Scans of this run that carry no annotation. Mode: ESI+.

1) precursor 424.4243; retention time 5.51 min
59.0630=100,
133.0868=2,
149.0227=6,
230.2500=3,
239.1478=9,
364.2545=4,
389.3785=2,
407.2792=3,
407.3334=6,
407.3829=2,
424.4266=56

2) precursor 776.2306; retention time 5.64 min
86.0964=2,
125.0015=2,
184.0727=50,
185.0766=7,
223.0640=4,
266.9957=5,
281.0522=12,
297.0826=7,
299.0650=4,
341.0196=8,
355.0706=32,
359.0292=5,
371.1009=40,
389.1167=2,
415.0374=3,
429.0886=18,
445.1186=20,
503.1045=9,
503.1263=2,
519.1131=2,
519.1392=5,
593.4539=8,
717.4300=5,
717.4606=6,
741.1937=13,
749.5482=2,
754.5267=3,
776.2315=100

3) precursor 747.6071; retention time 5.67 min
184.0735=48,
195.0313=2,
689.5550=82,
729.5817=5,
747.5997=100

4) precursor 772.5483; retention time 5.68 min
184.0740=14,
516.2994=1,
529.4727=1,
653.4542=1,
711.5311=1,
712.5432=10,
754.5409=2,
770.0682=1,
772.5449=100

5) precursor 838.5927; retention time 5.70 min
184.0744=12,
578.5142=4,
578.5334=3,
578.5496=2,
753.5193=4,
778.0828=3,
780.5547=100

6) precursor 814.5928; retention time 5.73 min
184.0722=18,
203.1334=2,
203.1466=4,
219.1744=40,
631.4526=5,
754.5333=7,
755.5287=9,
755.5583=6,
756.5402=100,
796.6240=3,
814.6024=57

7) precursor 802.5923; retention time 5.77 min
203.1426=4,
219.1738=100,
220.1774=64,
729.4626=6,
785.5255=34

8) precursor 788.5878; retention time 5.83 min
184.0732=14,
730.5345=100,
788.5931=32

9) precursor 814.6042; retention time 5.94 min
184.0726=12,
756.5510=100,
814.6015=17

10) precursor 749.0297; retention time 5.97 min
184.0744=8,
502.3370=4,
542.4894=12,
621.9370=2,
682.4261=8,
690.5519=4,
703.5710=6,
704.5745=5,
749.0370=100

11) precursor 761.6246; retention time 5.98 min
184.0730=24,
703.5736=100,
761.6215=13

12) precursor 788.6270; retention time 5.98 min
184.0729=19,
647.5007=4,
730.5361=10,
770.6117=1,
788.6235=100

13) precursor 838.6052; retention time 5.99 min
184.0733=11,
780.5527=100,
838.6049=17

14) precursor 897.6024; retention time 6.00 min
184.0727=17,
703.5735=100,
897.5986=22

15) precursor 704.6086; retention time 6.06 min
125.0000=2,
184.0734=100,
185.0760=20,
686.5667=4

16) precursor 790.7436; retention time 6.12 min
184.0732=10,
369.3514=100,
386.3782=3,
404.3884=36,
607.4669=5,
649.5168=5,
731.4654=6,
732.5469=3,
756.5538=2,
757.5603=2,
780.5492=2,
781.5555=2,
782.5642=5,
783.5762=2,
790.7458=3

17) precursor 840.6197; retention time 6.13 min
184.0734=12,
782.5685=100,
840.6190=17

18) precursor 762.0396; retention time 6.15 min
184.0736=34,
502.3209=5,
703.5710=100,
745.5607=3,
762.0439=56

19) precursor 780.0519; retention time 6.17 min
146.9838=2,
184.0731=100,
574.4885=6,
595.4652=2,
596.4737=30,
719.4713=6,
720.4458=10,
720.4757=10,
729.5054=4,
729.6003=3,
730.6079=3,
731.5786=2,
751.5567=4,
752.5868=5,
753.5695=3,
756.5521=2,
757.5585=2,
759.5629=2,
761.5959=3,
778.5384=5,
780.0404=5

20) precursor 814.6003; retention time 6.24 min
184.0729=21,
754.5325=4,
756.5513=100,
806.5659=24

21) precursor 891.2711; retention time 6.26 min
59.0624=5,
59.0667=4,
184.0749=11,
614.5621=2,
771.4751=1,
830.5208=4,
831.5451=2,
831.5684=2,
832.5843=45,
833.5567=5,
833.5977=26,
891.2782=100

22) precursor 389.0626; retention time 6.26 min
116.9682=23,
134.9789=4,
195.0368=100,
371.0549=20

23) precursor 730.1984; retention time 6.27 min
124.9995=2,
184.0737=100,
185.0767=3,
711.5862=2

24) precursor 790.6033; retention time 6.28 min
184.0736=18,
369.3510=2,
732.5519=100

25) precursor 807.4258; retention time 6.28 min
124.9998=3,
184.0733=100,
185.0763=24,
804.9765=7

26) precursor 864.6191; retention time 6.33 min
184.0735=14,
782.5718=7,
806.5652=100,
864.6142=17

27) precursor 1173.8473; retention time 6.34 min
184.0733=7,
758.5676=10,
759.5671=5,
782.5674=100,
783.5706=51,
806.5652=10,
807.5722=5

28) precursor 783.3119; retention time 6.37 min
86.0976=2,
124.9998=5,
184.0726=100,
185.0758=15,
781.0546=3

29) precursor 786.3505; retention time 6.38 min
86.0989=2,
124.9994=2,
126.0011=2,
184.0722=100,
185.0754=36,
186.0767=29,
187.0790=7,
758.5786=7,
759.5744=2,
770.5815=4,
771.5727=6,
772.5707=3,
782.5641=6,
783.0609=3,
783.5702=2

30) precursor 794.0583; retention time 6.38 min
125.0008=4,
184.0726=100,
185.0787=10,
526.3223=2,
599.4947=4,
621.4723=3,
621.4952=2,
622.4857=8,
646.4949=3,
745.4628=10,
745.4913=3,
746.4632=3,
758.5610=12,
759.5699=36,
760.5202=3,
760.5731=12,
761.5626=8,
761.5925=3,
762.5825=8,
770.4852=7,
774.5412=3,
780.5374=3,
781.5535=17,
782.5670=50,
783.5711=42,
786.5795=3,
787.5966=2,
794.0486=14

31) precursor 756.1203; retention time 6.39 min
86.0996=2,
125.0027=3,
184.0730=100,
737.5983=5

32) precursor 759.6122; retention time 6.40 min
86.0979=4,
125.0002=9,
184.0731=100,
184.8497=3,
184.9625=6,
185.0759=36,
496.3373=3,
497.3426=4,
576.5060=2,
757.1353=18

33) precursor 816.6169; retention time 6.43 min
184.0735=14,
758.5684=100,
816.6174=16

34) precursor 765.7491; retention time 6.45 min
184.0730=7,
579.5302=7,
580.5373=19,
623.4964=6,
624.5042=100

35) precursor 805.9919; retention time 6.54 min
184.0733=69,
185.0766=5,
622.4860=3,
746.4655=2,
747.5712=15,
758.5700=9,
759.5735=11,
760.5715=2,
783.5718=4,
784.5798=92,
785.5842=100,
786.5885=20

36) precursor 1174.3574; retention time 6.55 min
184.0730=24,
746.5688=41,
747.5701=21,
748.5715=4,
757.1304=3,
758.5664=100,
759.5726=32,
760.5712=7,
772.5784=4,
780.5464=25,
781.5584=12,
782.5672=76,
783.5695=16,
784.5811=98,
785.5872=15,
786.5872=6,
796.5806=5,
797.5948=5,
804.5478=3,
805.5516=6,
806.5639=35,
807.5444=4,
808.5824=65,
809.5826=19,
810.5878=5,
830.5710=7,
832.5897=5,
1174.3533=38

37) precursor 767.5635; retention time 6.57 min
184.0734=30,
185.0762=2,
339.2893=4,
340.2936=4,
625.5184=9,
626.5214=100,
758.5685=88,
759.5719=68

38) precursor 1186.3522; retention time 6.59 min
184.0724=15,
746.5631=29,
747.5081=2,
758.5676=65,
759.5657=7,
760.5723=3,
770.5682=4,
772.5903=8,
780.5493=19,
781.5569=5,
782.5635=14,
783.5608=3,
784.5825=100,
785.5903=17,
786.5941=4,
787.5826=3,
796.5842=45,
797.5961=5,
798.5800=2,
804.5392=5,
806.5670=30,
807.5644=4,
808.5810=52,
809.5640=3,
809.5941=3,
830.5637=17,
1186.3500=40

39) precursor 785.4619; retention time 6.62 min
86.0979=3,
125.0001=7,
184.0729=100,
185.0757=36,
783.0649=13

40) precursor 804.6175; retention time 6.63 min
184.0731=54,
502.3222=2,
504.3369=3,
528.3405=3,
529.3594=3,
599.5046=2,
621.4879=16,
675.4612=2,
745.4778=23,
746.5678=100,
758.5702=3,
759.5473=2,
759.5864=4,
782.5692=35,
783.5753=31,
784.5809=52,
785.5856=17,
799.5863=2,
801.9655=5

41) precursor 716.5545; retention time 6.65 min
184.0730=20,
575.5016=56,
716.5508=100

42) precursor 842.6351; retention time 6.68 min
184.0731=10,
784.5826=100,
842.6349=15

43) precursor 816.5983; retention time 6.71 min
184.0732=24,
758.5674=89,
816.5913=100

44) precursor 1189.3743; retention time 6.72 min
184.0732=12,
758.5626=6,
759.5644=4,
766.5781=5,
767.5677=3,
768.5797=3,
772.5808=6,
773.5835=5,
773.6151=2,
774.5844=4,
784.5827=100,
785.5863=48,
786.5891=17,
787.5971=3,
793.5822=3,
806.5631=3,
808.5815=20,
809.5812=19,
810.5948=43,
811.6046=8,
834.5925=4,
835.6018=3

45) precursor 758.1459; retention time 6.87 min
125.0001=3,
184.0732=100,
739.6094=3

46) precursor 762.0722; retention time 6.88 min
86.0977=3,
125.0001=6,
184.0729=100,
185.0762=26,
759.1379=4

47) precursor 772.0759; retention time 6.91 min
125.0004=2,
184.0730=100,
185.0755=13,
504.3394=2,
577.5154=3,
599.4977=10,
600.5032=4,
723.4912=12,
724.4943=10,
760.5795=90,
761.5861=57,
762.5943=3,
763.5917=3,
764.5886=2,
766.5805=6,
772.0709=17

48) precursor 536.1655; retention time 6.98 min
73.0547=2,
147.0639=12,
149.0445=5,
207.0311=2,
221.0822=6,
223.0659=4,
265.0143=2,
281.0509=81,
297.0830=2,
299.0594=23,
326.9691=18,
341.0078=4,
341.0194=9,
344.9814=6,
359.0224=5,
415.0372=28,
503.1063=39,
519.1315=27,
536.1660=100

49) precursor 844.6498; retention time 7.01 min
184.0731=11,
786.5989=100,
844.6455=20

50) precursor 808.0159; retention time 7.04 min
184.0731=44,
185.0758=4,
786.5981=84,
787.6020=100,
788.6060=23

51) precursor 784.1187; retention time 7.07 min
86.0993=2,
125.0007=3,
184.0732=100,
185.0762=5,
760.5804=3,
761.5858=7,
762.5870=11,
763.6075=7,
765.6221=2,
781.1100=3

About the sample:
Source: Homo sapiens
Study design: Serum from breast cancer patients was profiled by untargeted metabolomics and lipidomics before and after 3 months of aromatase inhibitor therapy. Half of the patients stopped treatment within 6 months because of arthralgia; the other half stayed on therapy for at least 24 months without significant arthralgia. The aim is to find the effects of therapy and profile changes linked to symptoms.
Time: 3 months
Method: positive mode
Material: serum
Clinical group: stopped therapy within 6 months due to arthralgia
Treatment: aromatase inhibitor therapy
Project: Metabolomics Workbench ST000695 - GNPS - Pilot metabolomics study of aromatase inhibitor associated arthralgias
